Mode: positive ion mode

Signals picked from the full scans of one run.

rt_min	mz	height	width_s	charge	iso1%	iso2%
5.77	117.935	1.1e1	5	-	-	-
5.78	143.963	9.2e0	3	-	-	-
5.79	493.126	1.7e1	3	-	-	-
5.79	271.183	1.4e1	3	-	-	-
5.80	142.967	6.6e0	3	-	-	-
5.82	111.521	9.1e0	11	-	-	-
5.82	113.014	5.1e0	6	-	-	-
5.83	186.961	3.9e1	4	-	-	-
5.83	111.981	1.6e1	3	-	-	-
5.83	149.957	9.6e0	3	-	-	-
5.84	158.004	2.1e1	3	-	-	-
5.84	112.965	1.1e1	5	-	-	-
5.85	227.026	2.5e1	3	-	-	-
5.85	115.971	1.2e1	9	-	-	-
5.86	110.016	1.8e1	7	-	-	-
5.88	1048.478	1.6e1	4	-	-	-
5.88	401.122	1.2e1	3	-	-	-
5.88	113.014	5.1e0	6	-	-	-
5.89	329.984	3.4e1	3	-	-	-
5.89	145.933	1.5e1	5	-	-	-
5.90	115.965	1.7e1	5	-	-	-
5.90	159.970	1.4e1	9	-	-	-
5.90	169.972	1.4e1	7	-	-	-
5.90	143.950	5.1e0	4	-	-	-
5.91	100.509	1.5e1	6	-	-	-
5.91	1294.198	1.3e1	7	-	-	-
5.91	1479.104	6.9e0	4	-	-	-
5.92	1466.256	6.1e0	3	-	-	-
5.92	493.142	6.1e0	6	-	-	-
5.93	169.978	1.4e1	2	-	-	-
5.94	689.205	2.0e1	5	-	-	-
5.95	1023.179	1.0e1	5	-	-	-
5.95	158.007	1.5e1	2	-	-	-
5.96	111.520	7.1e0	6	-	-	-
5.97	1123.027	1.3e1	5	-	-	-
5.98	115.966	1.5e1	7	-	-	-
5.98	353.099	6.1e0	3	-	-	-
5.99	117.935	5.1e0	4	-	-	-
6.00	110.018	1.9e1	5	-	-	-
6.01	111.985	1.8e1	11	-	-	-
